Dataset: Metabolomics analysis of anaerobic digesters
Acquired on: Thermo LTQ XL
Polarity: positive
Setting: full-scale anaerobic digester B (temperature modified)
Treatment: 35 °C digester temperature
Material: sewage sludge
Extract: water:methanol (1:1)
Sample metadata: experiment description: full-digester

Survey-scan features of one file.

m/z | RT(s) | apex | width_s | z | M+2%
60.044 | 539 | 3.2e5 | 7 | - | -
233.149 | 539 | 3.8e4 | 11 | - | -
620.308 | 539 | 2.6e4 | 20 | 2 | -
198.185 | 539 | 2.0e4 | 9 | - | -
158.985 | 539 | 9.9e3 | 10 | - | -
114.892 | 539 | 9.3e3 | 30 | - | -
606.292 | 540 | 1.6e4 | 27 | - | -
584.279 | 540 | 1.2e4 | 25 | 2 | -
612.321 | 541 | 1.2e4 | 21 | - | -
105.042 | 541 | 8.2e3 | 8 | - | -
596.329 | 542 | 1.8e4 | 19 | - | -
139.049 | 542 | 1.6e4 | 19 | - | -
195.043 | 542 | 8.8e3 | 6 | - | -
59.066 | 542 | 8.8e3 | 4 | - | -
621.392 | 543 | 5.9e4 | 12 | 2 | -
631.856 | 543 | 5.1e4 | 15 | - | -
585.362 | 543 | 3.3e4 | 13 | 2 | -
642.321 | 543 | 3.0e4 | 13 | - | -
348.052 | 543 | 1.6e4 | 6 | - | -
114.091 | 543 | 1.4e4 | 24 | - | -
634.333 | 543 | 1.4e4 | 11 | 2 | -
370.294 | 543 | 9.9e3 | 30 | - | -
183.047 | 543 | 8.9e3 | 10 | - | -
288.117 | 544 | 1.8e4 | 8 | - | -
576.357 | 544 | 1.3e4 | 15 | - | -
499.373 | 544 | 1.2e4 | 35 | - | -
60.044 | 545 | 3.1e5 | 8 | - | -
140.001 | 545 | 2.4e5 | 21 | - | -
162.148 | 545 | 4.0e4 | 8 | - | -
199.038 | 545 | 3.0e4 | 56 | - | -
302.207 | 545 | 1.8e4 | 25 | - | -
586.822 | 545 | 1.3e4 | 13 | - | -
98.975 | 545 | 1.1e4 | 16 | - | -
597.287 | 545 | 1.0e4 | 8 | - | -
606.794 | 545 | 9.9e3 | 19 | - | -
81.987 | 545 | 3.2e4 | 9 | - | -
595.827 | 545 | 2.8e4 | 8 | - | -
632.358 | 545 | 2.3e4 | 16 | 2 | -
642.824 | 545 | 1.7e4 | 24 | - | -
391.283 | 545 | 1.2e4 | 50 | - | -
